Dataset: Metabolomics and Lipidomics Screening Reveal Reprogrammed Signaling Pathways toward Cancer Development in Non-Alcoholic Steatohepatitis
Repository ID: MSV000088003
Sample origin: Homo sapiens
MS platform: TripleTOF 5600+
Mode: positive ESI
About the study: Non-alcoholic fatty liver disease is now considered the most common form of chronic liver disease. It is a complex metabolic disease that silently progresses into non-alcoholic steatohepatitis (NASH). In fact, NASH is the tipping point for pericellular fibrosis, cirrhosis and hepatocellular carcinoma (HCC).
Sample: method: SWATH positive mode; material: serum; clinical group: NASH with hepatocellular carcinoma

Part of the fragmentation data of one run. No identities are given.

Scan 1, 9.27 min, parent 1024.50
# mass	Abundance
1005.432	51
1006.583	70
1008.608	69
1014.008	57
1014.513	57
1014.999	100
1015.408	50
1020.619	80
1021.533	99
1022.461	94

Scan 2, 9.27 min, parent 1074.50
# mass	Abundance
926.356	33
927.338	31
1055.547	100
1056.427	38
1056.543	53
1057.377	29
1059.265	45
1059.526	28
1062.648	29
1067.565	28

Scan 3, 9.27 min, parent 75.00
# mass	Abundance
53.000	6
53.038	4
56.049	8
58.062	7
59.049	100
60.049	8
60.080	7
61.039	22
69.043	28
72.078	10

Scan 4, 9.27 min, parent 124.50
# mass	Abundance
58.064	59
59.048	17
59.071	12
65.038	8
73.064	11
77.037	21
105.031	16
118.085	100
121.030	12
122.096	10

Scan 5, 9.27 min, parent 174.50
# mass	Abundance
77.039	45
84.961	24
105.035	72
115.057	29
118.087	29
135.044	100
149.025	55
150.093	28
162.116	63
163.043	51

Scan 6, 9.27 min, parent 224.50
# mass	Abundance
59.049	16
73.065	100
131.106	38
149.023	27
165.053	14
170.060	20
205.157	44
207.159	43
217.107	34
220.180	16

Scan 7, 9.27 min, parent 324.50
# mass	Abundance
215.113	35
241.094	40
242.102	38
255.113	76
256.099	46
283.106	61
296.195	41
301.124	100
302.107	74
317.123	64

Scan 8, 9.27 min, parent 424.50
# mass	Abundance
89.061	81
133.086	100
177.113	68
221.142	18
406.253	25
413.265	19
414.759	32
415.263	35
416.191	17
417.224	17

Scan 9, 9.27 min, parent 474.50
# mass	Abundance
133.085	57
341.020	84
429.086	67
445.124	100
446.125	40
448.261	45
456.774	84
457.272	47
465.209	43
465.281	54

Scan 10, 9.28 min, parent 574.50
# mass	Abundance
89.060	41
133.084	76
177.110	39
545.316	41
553.218	33
553.827	34
562.338	58
567.327	78
567.828	43
569.290	100

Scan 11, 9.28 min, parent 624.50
# mass	Abundance
120.079	54
133.085	31
166.085	100
177.109	25
497.202	25
606.370	21
611.241	26
619.756	56
620.257	49
620.758	23

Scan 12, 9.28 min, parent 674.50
# mass	Abundance
120.080	50
133.086	40
177.088	100
324.155	44
650.404	54
655.267	51
657.716	52
658.213	41
671.326	41
672.416	44

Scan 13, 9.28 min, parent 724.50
# mass	Abundance
177.088	56
324.157	30
698.795	54
699.287	100
699.785	77
700.292	31
710.274	34
717.362	24
717.770	26
718.263	36

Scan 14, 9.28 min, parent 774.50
# mass	Abundance
757.359	53
758.228	23
759.220	25
759.720	27
761.393	100
762.396	48
763.424	37
768.463	23
770.225	23
770.485	25

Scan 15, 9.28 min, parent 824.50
# mass	Abundance
801.387	37
802.393	13
803.386	12
805.420	100
806.422	42
807.441	22
808.425	9
811.479	12
812.496	12
824.498	30

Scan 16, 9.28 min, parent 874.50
# mass	Abundance
850.453	25
851.458	32
852.490	19
853.280	13
853.783	11
855.510	17
868.513	45
869.520	19
870.526	10
872.546	100

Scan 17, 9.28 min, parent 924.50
# mass	Abundance
895.516	17
908.812	14
909.070	13
909.567	13
912.541	100
913.540	45
914.542	24
915.546	13
917.484	39
918.526	23

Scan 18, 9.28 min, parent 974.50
# mass	Abundance
945.925	33
953.595	33
956.576	100
957.567	52
958.578	62
959.582	37
961.502	34
963.362	35
966.591	34
971.363	39

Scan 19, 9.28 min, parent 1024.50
# mass	Abundance
1001.602	52
1001.925	55
1002.585	64
1006.344	73
1014.003	78
1014.497	91
1018.610	72
1021.376	56
1021.530	100
1022.416	56

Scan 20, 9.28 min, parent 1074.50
# mass	Abundance
926.353	54
927.348	28
1045.422	28
1055.550	100
1056.403	41
1056.544	59
1058.397	29
1059.267	43
1062.635	26
1063.316	27

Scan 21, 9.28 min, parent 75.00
# mass	Abundance
53.000	12
58.038	4
58.066	4
59.054	100
60.045	13
60.080	6
61.038	8
69.044	22
73.068	6

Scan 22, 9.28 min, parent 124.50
# mass	Abundance
58.065	50
59.048	19
59.071	20
65.038	11
70.064	12
73.063	16
77.038	13
105.032	22
118.086	100
121.028	12

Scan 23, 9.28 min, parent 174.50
# mass	Abundance
77.039	53
105.034	100
110.072	30
115.057	34
135.045	64
149.025	61
150.093	34
151.104	32
162.113	81
163.040	42

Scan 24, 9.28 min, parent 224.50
# mass	Abundance
59.050	19
73.065	100
131.106	65
149.022	47
155.072	20
159.066	25
165.056	26
205.159	45
207.159	75
217.108	51

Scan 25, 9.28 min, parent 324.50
# mass	Abundance
199.165	52
241.095	65
255.112	94
256.104	80
259.103	44
283.105	46
301.119	100
302.101	92
313.052	45
317.125	73

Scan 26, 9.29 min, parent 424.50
# mass	Abundance
89.060	90
133.086	100
177.112	46
299.136	19
404.231	21
407.175	21
409.183	18
412.159	20
414.766	25
415.259	33

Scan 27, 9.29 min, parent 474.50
# mass	Abundance
89.059	40
133.086	60
341.021	100
342.017	49
429.092	53
445.120	90
456.772	33
457.277	41
462.163	35
465.286	42

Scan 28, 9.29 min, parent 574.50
# mass	Abundance
89.059	46
133.084	90
177.112	44
545.315	57
553.833	44
562.338	58
567.330	100
567.832	50
569.300	100
570.299	43

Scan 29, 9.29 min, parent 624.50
# mass	Abundance
120.079	56
133.085	18
166.085	100
313.154	17
497.199	20
606.371	20
611.240	29
619.753	61
620.255	67
620.759	22

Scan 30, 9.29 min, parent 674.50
# mass	Abundance
120.082	56
177.090	87
650.395	78
657.328	65
657.712	100
658.214	92
658.718	59
668.701	66
672.412	76
672.914	59

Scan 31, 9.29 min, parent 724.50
# mass	Abundance
177.088	64
324.157	32
698.793	58
699.286	100
699.790	94
700.283	37
710.271	38
713.331	27
718.263	52
718.764	36

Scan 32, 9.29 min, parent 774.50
# mass	Abundance
757.357	48
758.229	21
759.224	18
760.216	18
761.389	100
762.392	35
763.409	29
765.466	19
767.469	23
770.486	18

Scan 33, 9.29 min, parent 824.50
# mass	Abundance
801.388	32
802.385	15
805.423	100
806.412	34
807.422	11
807.479	12
808.429	10
811.504	11
813.501	10
821.498	11

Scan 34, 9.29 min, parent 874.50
# mass	Abundance
850.451	20
851.462	33
852.483	20
853.282	11
853.531	9
855.519	13
868.513	53
869.510	29
870.517	10
872.546	100

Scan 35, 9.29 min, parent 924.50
# mass	Abundance
895.520	16
898.540	16
902.530	13
909.066	17
909.326	16
912.543	100
913.551	47
914.561	18
917.498	39
918.512	16

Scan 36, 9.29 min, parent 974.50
# mass	Abundance
947.563	12
952.577	14
956.564	100
957.565	55
958.561	25
961.520	36
962.524	20
963.552	14
964.846	15
972.360	14

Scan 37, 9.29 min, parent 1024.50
# mass	Abundance
1000.605	60
1001.590	100
1005.609	68
1010.248	67
1014.009	73
1014.234	58
1014.487	92
1020.325	60
1021.513	80
1022.460	75

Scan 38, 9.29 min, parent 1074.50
# mass	Abundance
740.283	48
741.285	34
869.341	43
926.349	100
1045.421	60
1055.561	67
1056.413	42
1056.546	40
1057.421	36
1065.542	36

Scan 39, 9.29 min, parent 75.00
# mass	Abundance
53.001	13
53.039	9
59.050	100
60.047	14
60.081	11
61.038	17
69.045	20
70.066	10
72.079	7
73.065	5

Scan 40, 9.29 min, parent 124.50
# mass	Abundance
58.066	66
59.049	24
59.074	15
70.066	11
73.066	15
77.040	17
105.035	16
118.087	100
121.030	15
122.099	15

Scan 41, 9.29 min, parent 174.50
# mass	Abundance
77.039	56
105.034	82
120.082	30
135.045	100
149.024	68
157.101	26
158.095	32
162.112	73
163.042	41
172.109	29

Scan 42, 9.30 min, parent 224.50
# mass	Abundance
59.048	14
73.063	100
131.105	40
149.022	24
165.054	13
173.079	15
205.157	31
207.157	37
217.106	29
220.178	15

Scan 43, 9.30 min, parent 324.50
# mass	Abundance
255.115	55
256.097	28
283.111	34
295.157	26
301.120	100
302.105	26
303.099	33
307.115	24
315.135	25
317.115	27

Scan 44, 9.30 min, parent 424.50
# mass	Abundance
89.059	73
133.084	100
177.111	50
221.138	24
299.137	21
406.251	34
406.748	20
409.184	20
414.762	23
415.255	33

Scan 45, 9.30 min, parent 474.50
# mass	Abundance
89.059	61
133.084	91
341.018	89
429.088	59
445.120	100
446.120	45
447.117	48
456.772	64
457.273	49
465.281	59

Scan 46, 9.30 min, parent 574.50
# mass	Abundance
89.060	32
133.086	49
177.110	29
545.318	31
553.321	35
562.344	50
563.420	31
567.327	80
567.835	29
569.298	100

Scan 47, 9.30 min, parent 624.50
# mass	Abundance
120.079	51
133.085	13
166.084	100
313.153	13
497.200	21
606.371	16
611.240	23
619.751	48
620.251	54
620.753	22

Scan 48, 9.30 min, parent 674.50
# mass	Abundance
177.085	77
650.719	39
657.708	100
658.211	78
658.703	46
660.712	50
661.215	37
668.698	46
669.202	42
672.411	45

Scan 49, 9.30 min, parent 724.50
# mass	Abundance
177.086	47
324.157	18
698.780	44
699.281	100
699.783	55
700.283	31
710.267	29
710.775	18
718.256	31
718.757	28

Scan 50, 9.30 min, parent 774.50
# mass	Abundance
757.358	63
758.224	41
758.722	34
759.223	49
761.389	100
762.387	36
763.424	49
765.723	30
767.463	49
769.458	30

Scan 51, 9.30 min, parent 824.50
# mass	Abundance
801.398	22
803.386	10
805.426	100
806.421	41
807.434	26
808.461	17
811.489	18
812.478	10
814.534	11
821.512	11

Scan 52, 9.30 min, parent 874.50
# mass	Abundance
850.456	34
851.469	35
852.477	20
853.524	16
855.516	18
856.524	12
868.516	57
869.325	14
869.524	24
872.553	100

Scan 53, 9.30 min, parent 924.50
# mass	Abundance
895.524	15
909.317	19
909.568	23
912.546	100
913.540	69
914.549	32
915.054	18
915.545	20
917.506	46
919.541	16

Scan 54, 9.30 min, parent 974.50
# mass	Abundance
939.537	10
940.540	10
956.571	100
957.563	48
958.566	20
961.518	46
962.534	18
963.834	8
964.465	8
971.574	10

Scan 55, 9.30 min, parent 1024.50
# mass	Abundance
989.635	78
1001.609	56
1002.604	76
1009.348	56
1010.342	63
1013.993	63
1019.906	79
1021.307	82
1021.520	100
1022.542	69

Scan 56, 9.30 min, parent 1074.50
# mass	Abundance
740.285	64
869.331	51
909.334	38
926.345	100
927.360	54
1045.432	68
1046.428	38
1055.543	62
1056.400	77
1057.396	37

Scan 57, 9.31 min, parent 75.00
# mass	Abundance
53.003	13
59.052	100
60.047	6
60.083	4
61.028	6
61.042	6
69.046	12
70.066	4
72.046	6
73.064	7

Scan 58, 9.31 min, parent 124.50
# mass	Abundance
58.065	49
59.050	11
59.072	19
65.038	10
70.066	12
73.065	17
77.039	14
105.034	32
118.086	100
121.032	13

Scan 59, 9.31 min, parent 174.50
# mass	Abundance
70.062	24
77.037	58
105.031	52
135.043	100
135.097	25
149.024	47
150.091	24
162.111	49
163.036	28
170.096	27

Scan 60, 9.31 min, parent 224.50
# mass	Abundance
59.047	14
73.063	100
131.105	36
149.021	19
155.070	12
165.055	12
173.079	13
205.158	30
207.157	44
217.105	37
